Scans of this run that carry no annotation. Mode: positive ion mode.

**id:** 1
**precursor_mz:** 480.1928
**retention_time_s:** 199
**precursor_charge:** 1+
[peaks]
373.2400,"0.529"
372.8500,"0.415"
331.8280,"0.237"
301.0271,"0.397"
297.0310,"0.504"
241.1460,"0.887"
228.7920,"0.313"
227.0800,"0.274"
224.9950,"0.259"
223.0890,"1.000"
221.0071,"0.247"
168.9041,"0.293"
167.0270,"0.413"
151.0961,"0.361"

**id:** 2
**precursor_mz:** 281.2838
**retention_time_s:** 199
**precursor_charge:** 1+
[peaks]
266.9580,"1.000"
265.0510,"0.378"
225.0660,"0.116"
151.0810,"0.103"
149.9481,"0.129"
149.0001,"0.086"
123.1491,"0.101"
111.0510,"0.094"
95.1010,"0.165"
90.9840,"0.389"
83.0760,"0.106"
73.0240,"0.375"
69.0830,"0.098"
57.0080,"0.238"

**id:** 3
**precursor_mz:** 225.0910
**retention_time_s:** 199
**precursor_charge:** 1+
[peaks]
209.1370,"0.041"
123.1021,"0.027"
121.1031,"0.036"
109.0710,"0.025"
95.1050,"0.021"
82.9990,"0.431"
72.9531,"0.207"
54.9211,"1.000"

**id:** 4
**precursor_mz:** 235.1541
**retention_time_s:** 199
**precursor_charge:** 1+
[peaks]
235.1510,"1.000"
218.1901,"0.017"
217.2040,"0.030"
199.1381,"0.016"
179.0851,"0.399"
161.1060,"0.017"
155.9810,"0.016"
133.1220,"0.017"
123.0880,"0.048"
108.9980,"0.016"
107.0251,"0.020"
101.0950,"0.020"
95.0841,"0.019"
57.0210,"0.453"

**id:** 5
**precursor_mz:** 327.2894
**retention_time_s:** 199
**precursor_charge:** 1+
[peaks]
309.1270,"0.070"
254.9171,"0.050"
251.0870,"0.245"
232.9950,"0.420"
229.0490,"0.078"
228.0180,"0.058"
174.8970,"0.111"
152.9810,"0.219"
152.0571,"0.068"
99.0291,"1.000"
95.0250,"0.130"
71.0940,"0.052"
66.9901,"0.053"
56.9690,"0.066"

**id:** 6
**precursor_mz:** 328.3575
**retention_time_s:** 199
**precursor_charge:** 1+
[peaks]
239.0520,"1.000"
229.0780,"0.038"
227.0820,"0.053"
225.0791,"0.152"
224.7501,"0.085"
221.0950,"0.637"
216.2070,"0.040"
154.0190,"0.061"
123.1521,"0.055"
111.0290,"0.076"
99.1030,"0.072"
91.0290,"0.081"
90.1230,"0.039"
72.9241,"0.045"

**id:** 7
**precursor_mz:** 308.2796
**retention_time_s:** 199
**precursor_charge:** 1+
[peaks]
291.3320,"0.024"
291.0110,"0.039"
212.9490,"0.029"
161.0461,"0.030"
147.1250,"0.026"
138.9721,"0.028"
123.1040,"0.147"
116.9900,"0.086"
109.0280,"0.046"
104.9101,"0.024"
95.0320,"0.026"
80.9840,"0.039"
58.9611,"1.000"
56.9770,"0.097"

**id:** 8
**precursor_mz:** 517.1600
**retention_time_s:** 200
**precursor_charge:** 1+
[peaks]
481.2500,"0.067"
449.4100,"0.070"
415.1110,"0.068"
355.1480,"0.163"
354.8190,"0.074"
344.9061,"0.097"
294.9330,"0.107"
239.0121,"1.000"
227.0461,"0.190"
224.9920,"0.628"
221.1390,"0.757"
148.8860,"0.077"
91.0370,"0.144"
72.9520,"0.235"

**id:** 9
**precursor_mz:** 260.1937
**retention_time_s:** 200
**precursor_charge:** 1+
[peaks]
215.8011,"0.195"
203.0110,"0.075"
199.9771,"0.058"
174.9451,"0.062"
165.2151,"0.078"
130.9890,"0.060"
126.0630,"0.053"
123.1071,"0.083"
121.1480,"0.118"
115.1310,"0.065"
113.0161,"1.000"
85.9830,"0.071"
83.0910,"0.070"
54.9860,"0.244"

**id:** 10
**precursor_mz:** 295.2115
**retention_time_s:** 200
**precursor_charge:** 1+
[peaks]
293.1780,"0.619"
275.1530,"0.058"
235.1761,"0.060"
215.1371,"0.061"
176.8100,"0.076"
159.0601,"0.059"
155.1121,"0.060"
148.9980,"0.138"
145.1020,"0.067"
107.0660,"0.083"
101.0991,"1.000"
95.0860,"0.076"
71.0310,"0.074"
58.9290,"0.187"

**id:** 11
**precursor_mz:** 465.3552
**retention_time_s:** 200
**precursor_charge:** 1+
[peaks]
432.1980,"0.278"
431.8070,"0.205"
362.0800,"1.000"
361.2520,"0.153"
360.9250,"0.366"
359.9530,"0.125"
358.9021,"0.085"
343.8660,"0.101"
227.1780,"0.093"
223.9980,"0.107"
168.9080,"0.115"
168.0810,"0.104"
91.0971,"0.205"
72.9260,"0.140"

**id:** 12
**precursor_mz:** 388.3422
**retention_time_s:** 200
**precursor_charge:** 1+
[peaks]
370.9800,"0.237"
301.9611,"0.163"
299.0361,"0.190"
228.8810,"0.318"
228.1641,"0.406"
226.9511,"0.398"
223.0240,"0.236"
148.8770,"0.228"
147.0120,"0.365"
130.0100,"0.264"
129.0670,"0.672"
111.1060,"1.000"
101.0790,"0.336"
68.9880,"0.160"

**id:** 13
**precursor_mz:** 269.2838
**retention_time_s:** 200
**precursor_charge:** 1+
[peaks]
252.0001,"0.046"
200.1021,"0.049"
193.0771,"0.033"
157.9280,"0.040"
109.0570,"0.031"
100.1130,"0.434"
99.0301,"1.000"
87.9790,"0.032"
82.9990,"0.038"
80.9370,"0.052"
71.0031,"0.081"
69.0810,"0.053"
56.9311,"0.145"
55.9360,"0.076"

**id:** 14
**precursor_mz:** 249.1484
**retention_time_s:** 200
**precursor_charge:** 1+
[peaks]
230.2021,"0.592"
226.7920,"0.231"
225.0480,"1.000"
219.9990,"0.312"
208.9841,"0.308"
206.0551,"0.233"
205.0111,"0.320"
204.2000,"0.329"
173.9060,"0.326"
163.9080,"0.624"
106.9640,"0.231"
97.1071,"0.262"
69.0140,"0.352"
56.9440,"0.356"

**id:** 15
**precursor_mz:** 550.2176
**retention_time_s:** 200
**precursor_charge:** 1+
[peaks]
298.0031,"0.419"
297.1021,"0.383"
296.1690,"0.444"
242.1530,"0.532"
241.0530,"0.895"
240.0280,"1.000"
238.9870,"0.872"
227.0430,"0.438"
226.0390,"0.479"
225.0470,"0.458"
224.0821,"0.393"
222.9911,"0.797"
222.1050,"0.721"
221.0261,"0.433"

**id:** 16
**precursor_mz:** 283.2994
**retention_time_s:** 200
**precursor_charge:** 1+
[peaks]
142.0571,"1.000"
88.0061,"0.352"
54.9361,"0.104"

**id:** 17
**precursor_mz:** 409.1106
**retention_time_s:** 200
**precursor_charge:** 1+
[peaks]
391.3580,"0.195"
386.7680,"0.132"
362.8000,"0.136"
345.0881,"0.182"
273.1940,"0.106"
271.2400,"0.153"
270.9370,"0.454"
246.9850,"0.164"
229.1081,"1.000"
157.1621,"0.165"
101.0840,"0.228"
97.0960,"0.117"
85.0521,"0.175"
68.9790,"0.120"

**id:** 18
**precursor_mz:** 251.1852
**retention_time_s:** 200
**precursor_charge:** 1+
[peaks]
235.1870,"0.628"
224.0630,"0.166"
196.0440,"0.290"
193.2031,"0.174"
152.1281,"0.137"
149.9391,"0.205"
148.8950,"0.195"
120.9360,"0.155"
101.1260,"0.344"
98.9490,"0.143"
94.9810,"0.172"
59.9261,"0.396"
58.9411,"1.000"
57.0130,"0.622"

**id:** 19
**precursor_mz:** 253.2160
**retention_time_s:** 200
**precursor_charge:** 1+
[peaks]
225.0171,"0.213"
197.0721,"0.893"
178.9361,"0.325"
147.1070,"0.185"
140.9870,"0.618"
122.9440,"0.322"
109.1210,"0.275"
98.9770,"1.000"
96.9971,"0.187"
95.0960,"0.347"
81.0870,"0.237"
68.9560,"0.255"
58.9150,"0.211"
57.0570,"0.555"

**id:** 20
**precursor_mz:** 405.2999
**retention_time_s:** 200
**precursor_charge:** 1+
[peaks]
302.1270,"0.385"
297.9840,"0.594"
296.9140,"0.383"
241.0380,"0.454"
240.1880,"0.516"
228.0160,"0.840"
227.0790,"1.000"
226.0190,"0.571"
224.9281,"0.396"
224.0441,"0.422"
223.0770,"0.408"
149.0480,"0.733"
71.0810,"0.745"
56.9830,"0.497"

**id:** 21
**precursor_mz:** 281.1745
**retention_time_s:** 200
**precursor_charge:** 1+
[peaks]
266.9720,"1.000"
265.0181,"0.559"
263.1341,"0.136"
225.0351,"0.102"
150.9381,"0.259"
149.0350,"0.141"
123.0800,"0.130"
97.0400,"0.151"
95.0750,"0.145"
91.0551,"0.448"
72.9960,"0.562"
71.0860,"0.112"
68.9820,"0.126"
56.9350,"0.294"

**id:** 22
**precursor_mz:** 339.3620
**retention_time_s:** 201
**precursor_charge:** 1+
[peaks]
321.2421,"0.251"
303.1221,"0.186"
293.0700,"0.197"
250.9901,"0.188"
247.3001,"0.228"
243.1301,"0.232"
201.1770,"0.239"
111.0191,"0.288"
109.0601,"0.372"
100.9630,"0.183"
85.1041,"0.376"
83.1100,"0.207"
70.9871,"0.306"
56.9081,"1.000"

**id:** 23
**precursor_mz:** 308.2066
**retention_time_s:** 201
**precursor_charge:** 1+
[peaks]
290.2510,"0.173"
214.0500,"0.196"
213.0511,"0.329"
129.0860,"0.336"
121.8921,"0.257"
121.0440,"0.475"
117.0370,"0.191"
115.1410,"0.234"
100.9850,"1.000"
99.0730,"0.130"
74.9230,"0.148"
73.1081,"0.323"
59.0011,"0.239"
56.9371,"0.326"

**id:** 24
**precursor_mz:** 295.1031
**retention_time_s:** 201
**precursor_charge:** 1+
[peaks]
268.0180,"0.129"
267.7071,"0.146"
229.9391,"0.277"
229.1080,"0.138"
228.0571,"0.898"
227.0220,"1.000"
225.9710,"0.625"
98.9690,"0.331"
92.9501,"0.159"
91.0961,"0.277"
74.9830,"0.129"
74.0140,"0.245"
72.9561,"0.359"
56.9411,"0.281"

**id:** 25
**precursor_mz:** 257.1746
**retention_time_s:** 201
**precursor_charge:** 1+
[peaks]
211.1270,"0.324"
183.2230,"0.261"
155.0481,"0.245"
142.0580,"0.261"
136.0291,"0.425"
123.1600,"0.213"
109.1090,"0.278"
108.1380,"1.000"
95.1300,"0.311"
82.9990,"0.218"
70.9881,"0.327"
69.0660,"0.400"
56.9580,"0.489"
55.0400,"0.379"

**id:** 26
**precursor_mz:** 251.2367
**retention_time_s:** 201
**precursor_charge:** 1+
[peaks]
233.0311,"0.185"
228.0751,"0.049"
190.8491,"0.041"
177.0420,"0.037"
153.0850,"0.071"
148.8910,"0.256"
123.1491,"0.049"
121.0340,"0.049"
119.9840,"0.098"
98.9990,"0.239"
94.9970,"0.153"
77.0350,"0.044"
58.9651,"1.000"
56.9990,"0.145"

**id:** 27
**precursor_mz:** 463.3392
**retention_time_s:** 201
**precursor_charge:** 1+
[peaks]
445.9850,"0.049"
430.0900,"0.399"
359.9791,"1.000"
359.0320,"0.305"
341.9410,"0.211"
341.1890,"0.042"
226.0701,"0.032"
224.0181,"0.041"
167.9970,"0.049"
166.9410,"0.080"
149.8920,"0.027"
149.0040,"0.097"
90.9830,"0.068"
73.0260,"0.134"

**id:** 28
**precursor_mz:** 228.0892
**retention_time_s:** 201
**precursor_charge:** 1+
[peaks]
210.0840,"0.229"
199.9360,"0.148"
109.0650,"0.191"
95.0961,"0.301"
87.9571,"0.096"
84.0390,"0.516"
83.0161,"0.415"
74.0200,"0.118"
73.0610,"0.380"
70.9570,"0.112"
60.0081,"0.321"
56.9590,"0.293"
55.9411,"0.614"
54.9781,"1.000"

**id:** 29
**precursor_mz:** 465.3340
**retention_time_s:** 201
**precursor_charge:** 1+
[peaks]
448.2211,"0.171"
432.4710,"0.173"
431.9580,"0.536"
404.9331,"0.151"
362.1950,"0.481"
361.8890,"1.000"
361.0391,"0.522"
344.0080,"0.205"
343.0110,"0.189"
307.2350,"0.170"
265.1430,"0.164"
150.8730,"0.193"
149.9400,"0.165"
90.9980,"0.156"

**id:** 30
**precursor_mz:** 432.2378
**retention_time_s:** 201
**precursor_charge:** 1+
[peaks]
415.0920,"0.039"
414.0821,"0.188"
413.7520,"0.037"
368.1731,"0.052"
361.9451,"0.101"
327.0110,"0.036"
146.9750,"0.041"
135.0230,"0.246"
133.0790,"0.082"
119.0760,"1.000"
107.0980,"0.057"
99.0250,"0.062"
89.0680,"0.093"
72.9910,"0.036"

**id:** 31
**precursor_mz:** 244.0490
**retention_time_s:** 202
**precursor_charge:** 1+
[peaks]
226.1351,"0.111"
216.2061,"0.069"
215.7990,"0.087"
213.9881,"0.056"
159.9100,"0.435"
157.8830,"0.061"
140.9930,"0.063"
132.0160,"0.082"
129.9921,"0.053"
111.9831,"0.103"
84.9071,"0.091"
83.0480,"1.000"
72.9430,"0.256"
55.0720,"0.894"

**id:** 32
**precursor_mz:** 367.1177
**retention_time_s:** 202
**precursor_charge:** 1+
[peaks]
349.2511,"0.138"
308.9271,"0.058"
285.1691,"0.064"
277.0620,"0.098"
261.7460,"0.053"
243.9430,"1.000"
243.0690,"0.072"
226.0050,"0.527"
109.1210,"0.083"
84.9631,"0.193"
68.8801,"0.096"
58.9740,"0.270"
57.9900,"0.069"
56.9040,"0.144"

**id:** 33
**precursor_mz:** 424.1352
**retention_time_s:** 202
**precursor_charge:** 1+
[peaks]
410.0150,"0.022"
406.0550,"0.036"
368.2370,"0.029"
364.9051,"0.033"
352.1721,"0.105"
334.0341,"0.029"
301.1930,"0.034"
283.0561,"0.049"
219.9700,"0.032"
210.9150,"0.025"
129.1641,"0.026"
125.1450,"0.026"
99.0831,"1.000"
56.9251,"0.080"

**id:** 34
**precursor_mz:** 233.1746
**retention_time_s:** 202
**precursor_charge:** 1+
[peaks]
214.9550,"0.651"
191.0310,"0.580"
187.0781,"0.311"
163.0151,"0.423"
144.9650,"0.335"
132.9801,"0.327"
121.0500,"0.420"
119.1091,"0.303"
109.1021,"0.340"
105.0380,"0.311"
83.0420,"0.305"
58.9330,"0.772"
56.9790,"1.000"
54.9170,"0.399"

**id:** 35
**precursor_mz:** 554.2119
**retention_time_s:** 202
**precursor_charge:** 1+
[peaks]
373.1330,"0.390"
371.1121,"0.327"
355.0170,"0.262"
301.1280,"0.267"
300.8091,"0.256"
299.0561,"0.364"
297.0201,"0.349"
241.2321,"0.294"
240.7870,"0.383"
239.1501,"0.557"
227.1360,"0.226"
223.1120,"1.000"
222.0790,"0.199"
221.0681,"0.260"

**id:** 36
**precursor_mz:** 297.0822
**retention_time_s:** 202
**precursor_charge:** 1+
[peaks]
283.9550,"0.273"
282.1970,"0.191"
280.0650,"0.179"
242.1960,"0.180"
227.9290,"1.000"
227.0501,"0.706"
226.0500,"0.628"
98.9511,"0.606"
92.0231,"0.190"
91.0051,"0.315"
74.9760,"0.148"
73.9500,"0.152"
73.0060,"0.277"
54.9640,"0.248"

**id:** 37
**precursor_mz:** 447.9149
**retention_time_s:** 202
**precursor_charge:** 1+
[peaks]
430.8101,"0.180"
362.0110,"0.706"
359.9940,"0.352"
327.7240,"0.095"
320.8900,"0.211"
211.2540,"0.125"
210.8621,"0.209"
208.9020,"0.372"
166.8590,"0.105"
150.0051,"0.174"
142.1040,"0.097"
99.0300,"1.000"
91.0760,"0.153"
73.0910,"0.159"

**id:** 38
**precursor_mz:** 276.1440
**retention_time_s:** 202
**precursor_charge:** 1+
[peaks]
258.2210,"0.141"
230.0150,"0.092"
222.1020,"0.253"
216.8890,"0.138"
216.1810,"0.082"
204.0861,"0.477"
186.9711,"0.155"
180.9830,"0.094"
109.1161,"0.120"
107.1100,"0.087"
99.0480,"1.000"
95.0491,"0.077"
85.0260,"0.150"
68.9631,"0.134"

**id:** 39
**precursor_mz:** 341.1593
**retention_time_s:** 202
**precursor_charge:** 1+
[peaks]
325.9470,"0.298"
289.1490,"0.207"
271.1740,"0.075"
261.1691,"0.102"
243.1651,"0.110"
193.2220,"0.083"
100.0370,"0.343"
99.0380,"0.929"
92.0051,"0.229"
91.0061,"0.917"
85.0140,"0.102"
73.9760,"0.441"
73.0840,"1.000"
54.9350,"0.146"

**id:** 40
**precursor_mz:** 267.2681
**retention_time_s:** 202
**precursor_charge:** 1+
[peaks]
249.0540,"0.680"
192.9770,"0.209"
151.1400,"0.219"
123.1350,"0.418"
121.1610,"0.252"
109.0630,"0.455"
107.0370,"0.278"
99.0300,"0.624"
95.0920,"0.603"
84.9900,"0.551"
80.9990,"0.398"
71.0031,"0.217"
69.0860,"0.258"
56.9361,"1.000"

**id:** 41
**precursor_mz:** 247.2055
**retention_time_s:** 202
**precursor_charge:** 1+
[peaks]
229.0460,"0.339"
224.0531,"1.000"
219.1160,"0.254"
187.0480,"0.273"
177.0591,"0.249"
163.0331,"0.354"
148.9001,"0.179"
134.9751,"0.170"
115.0100,"0.183"
108.9350,"0.171"
100.0570,"0.562"
95.0061,"0.254"
56.9271,"0.204"
54.8930,"0.222"

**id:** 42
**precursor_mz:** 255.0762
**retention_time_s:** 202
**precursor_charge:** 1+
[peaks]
237.0271,"0.291"
227.0221,"0.250"
142.0160,"0.407"
123.0751,"0.318"
114.0120,"0.451"
99.0211,"0.299"
97.0560,"0.288"
83.0301,"0.504"
80.9860,"0.356"
70.9930,"0.370"
68.9801,"0.551"
67.0241,"0.321"
57.0050,"1.000"
55.0060,"0.289"

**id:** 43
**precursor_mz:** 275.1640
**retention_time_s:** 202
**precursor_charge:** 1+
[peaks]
215.2360,"0.354"
201.2350,"0.379"
199.0291,"0.330"
159.0651,"0.384"
134.9431,"0.614"
121.1460,"0.440"
107.0371,"0.360"
101.0521,"0.341"
95.1041,"0.369"
81.1170,"0.387"
70.9680,"0.372"
68.9150,"0.420"
67.0361,"0.327"
56.9750,"1.000"

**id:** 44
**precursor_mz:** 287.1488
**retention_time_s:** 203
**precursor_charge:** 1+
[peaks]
287.1460,"1.000"
269.2170,"0.592"
215.0320,"0.188"
213.2340,"0.169"
160.8710,"0.243"
159.0491,"0.156"
124.9140,"0.251"
121.0660,"0.209"
111.0980,"0.725"
98.9650,"0.911"
81.0900,"0.204"
68.9561,"0.358"
56.9620,"0.218"
54.9680,"0.344"

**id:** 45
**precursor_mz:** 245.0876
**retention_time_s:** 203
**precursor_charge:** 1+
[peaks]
227.1400,"0.281"
222.0290,"1.000"
217.0181,"0.380"
204.0050,"0.680"
162.9530,"0.792"
161.0740,"0.625"
144.9000,"0.505"
132.9460,"0.246"
111.0480,"0.227"
98.9960,"0.475"
86.0950,"0.203"
83.0120,"0.514"
56.9030,"0.233"
54.9820,"0.384"

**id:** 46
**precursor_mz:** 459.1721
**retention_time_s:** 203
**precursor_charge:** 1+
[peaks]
300.3140,"0.238"
299.9320,"0.513"
299.1620,"0.300"
298.8390,"0.349"
239.0090,"0.985"
225.9711,"0.679"
225.0240,"1.000"
222.1310,"0.449"
167.2180,"0.510"
166.8771,"0.523"
149.9780,"0.521"
149.0651,"0.859"
90.9751,"0.232"
72.9560,"0.311"

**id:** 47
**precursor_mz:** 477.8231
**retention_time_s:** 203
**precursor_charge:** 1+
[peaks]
441.9451,"0.773"
434.7670,"0.539"
423.7300,"0.656"
411.8891,"0.548"
405.9931,"1.000"
373.1431,"0.882"
371.8560,"0.449"
357.2941,"0.529"
300.9800,"0.389"
298.9841,"0.517"
284.9391,"0.407"
224.9951,"0.614"
194.8340,"0.573"
166.9000,"0.419"

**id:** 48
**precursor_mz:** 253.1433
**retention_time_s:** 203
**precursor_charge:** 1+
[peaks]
228.9581,"0.543"
225.0370,"0.303"
197.1510,"0.835"
179.1680,"0.361"
174.9911,"0.219"
141.0460,"0.851"
137.0470,"0.388"
133.0561,"0.214"
123.0700,"0.474"
98.9611,"1.000"
97.0490,"0.310"
81.0770,"0.275"
69.0091,"0.358"
56.9660,"0.654"

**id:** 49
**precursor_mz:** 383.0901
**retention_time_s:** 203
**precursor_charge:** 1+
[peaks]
327.4010,"0.420"
326.9920,"0.508"
319.2201,"0.444"
309.1810,"0.393"
287.0441,"0.314"
242.0310,"1.000"
223.0310,"0.371"
211.1021,"0.682"
164.8630,"0.452"
164.0840,"0.309"
159.0691,"0.338"
90.9650,"0.385"
71.0320,"0.344"
57.0500,"0.336"

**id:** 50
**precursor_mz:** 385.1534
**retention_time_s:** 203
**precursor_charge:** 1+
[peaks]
354.9821,"0.197"
284.9400,"0.121"
241.1820,"0.124"
228.0320,"0.186"
226.9621,"0.356"
226.1140,"0.249"
148.9800,"0.151"
147.0760,"0.518"
129.0130,"1.000"
111.0691,"0.487"
101.0180,"0.244"
73.0051,"0.123"
71.0830,"0.159"
57.0000,"0.149"

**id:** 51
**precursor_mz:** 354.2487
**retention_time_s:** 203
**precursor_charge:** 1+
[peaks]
284.0880,"0.137"
252.1951,"0.251"
224.8530,"0.154"
199.2000,"0.129"
188.9841,"0.142"
174.9930,"0.179"
103.1400,"0.277"
101.0080,"0.146"
100.0781,"0.164"
98.9640,"0.189"
88.1120,"0.233"
87.0490,"1.000"
58.9141,"0.579"
56.9801,"0.301"

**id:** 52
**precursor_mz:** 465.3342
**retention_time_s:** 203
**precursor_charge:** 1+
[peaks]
457.1620,"0.336"
432.9500,"0.777"
428.2020,"0.485"
393.3580,"0.508"
363.0291,"1.000"
361.9701,"0.554"
361.3890,"0.556"
360.7870,"0.314"
348.9100,"0.600"
344.2650,"0.453"
343.7831,"0.503"
223.2520,"0.858"
178.9190,"0.412"
133.0430,"0.374"

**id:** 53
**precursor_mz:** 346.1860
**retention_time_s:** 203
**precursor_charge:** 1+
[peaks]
318.0970,"0.659"
302.3420,"0.181"
222.1010,"0.189"
201.7671,"0.182"
198.9741,"0.335"
171.1570,"0.297"
151.0150,"0.293"
149.1590,"0.208"
108.0731,"0.999"
98.9900,"1.000"
87.1061,"0.314"
83.9561,"0.305"
81.0461,"0.279"
71.0610,"0.193"

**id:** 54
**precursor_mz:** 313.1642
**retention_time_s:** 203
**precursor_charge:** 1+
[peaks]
226.0610,"0.069"
225.0921,"0.781"
224.0440,"0.024"
153.0460,"0.040"
149.9621,"0.346"
148.9530,"0.408"
99.0270,"0.086"
92.1090,"0.525"
91.0601,"1.000"
81.0571,"0.323"
79.0160,"0.024"
56.9520,"0.052"
54.9081,"0.661"

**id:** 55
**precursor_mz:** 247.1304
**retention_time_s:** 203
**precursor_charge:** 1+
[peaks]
229.2490,"0.582"
224.0530,"1.000"
219.0190,"0.196"
205.0800,"0.197"
189.2150,"0.208"
163.0581,"0.291"
135.1570,"0.307"
121.0460,"0.280"
115.0900,"0.237"
109.0330,"0.486"
107.0990,"0.218"
99.9741,"0.359"
94.9840,"0.316"
57.0411,"0.310"

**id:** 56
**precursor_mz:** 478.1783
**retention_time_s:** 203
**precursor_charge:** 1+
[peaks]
371.1470,"1.000"
301.0511,"0.565"
299.9370,"0.311"
299.0221,"0.475"
297.1170,"0.492"
295.1440,"0.375"
240.9870,"0.517"
239.0430,"0.550"
227.0670,"0.431"
225.0910,"0.614"
223.0170,"0.493"
221.0430,"0.423"
167.0100,"0.457"
148.9820,"0.376"

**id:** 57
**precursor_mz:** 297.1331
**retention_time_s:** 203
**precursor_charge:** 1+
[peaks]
283.8610,"0.362"
229.9210,"0.262"
228.1331,"0.846"
227.8251,"0.439"
227.0620,"1.000"
226.1980,"0.622"
225.1491,"0.235"
99.0520,"0.518"
91.9901,"0.244"
91.0030,"0.307"
81.0411,"0.225"
72.9410,"0.349"
56.9230,"0.386"
54.9290,"0.381"

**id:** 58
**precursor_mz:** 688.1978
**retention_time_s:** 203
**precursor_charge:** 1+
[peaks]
647.3790,"0.476"
431.0521,"0.754"
430.2211,"0.462"
361.9341,"0.923"
360.7870,"1.000"
359.2231,"0.498"
357.9640,"0.461"
357.2220,"0.889"
356.8710,"0.592"
356.1301,"0.395"
344.0430,"0.838"
301.0110,"0.954"
91.0281,"0.490"
72.9490,"0.479"

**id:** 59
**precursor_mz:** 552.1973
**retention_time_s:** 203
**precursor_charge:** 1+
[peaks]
371.1590,"0.455"
299.1370,"0.275"
297.1570,"0.339"
296.1130,"0.182"
295.0800,"0.217"
241.0670,"0.610"
240.0850,"0.421"
239.0381,"1.000"
227.0500,"0.307"
225.0240,"0.474"
223.0520,"0.441"
222.1350,"0.224"
221.1201,"0.735"
148.9660,"0.247"

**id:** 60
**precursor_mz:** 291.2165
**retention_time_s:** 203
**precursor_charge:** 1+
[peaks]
242.1380,"0.315"
227.0381,"0.278"
202.1250,"0.357"
199.2190,"0.315"
189.9590,"0.270"
167.8841,"0.276"
121.9340,"0.543"
121.0530,"1.000"
106.9461,"0.465"
99.0680,"0.277"
93.0320,"0.284"
85.0830,"0.305"
66.9781,"0.466"
56.9010,"0.646"

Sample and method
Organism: Homo sapiens
MS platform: Orbitrap Eclipse
Study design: Lipidomics of NIST SRM 1950 reference plasma was used to test a capillary LC/nanoelectrospray method on an Orbitrap Tribrid instrument. MS/MS acquisition in the Orbitrap analyzer was compared with acquisition in the quadrupole linear ion trap (QLT), each in triplicate.
Sample: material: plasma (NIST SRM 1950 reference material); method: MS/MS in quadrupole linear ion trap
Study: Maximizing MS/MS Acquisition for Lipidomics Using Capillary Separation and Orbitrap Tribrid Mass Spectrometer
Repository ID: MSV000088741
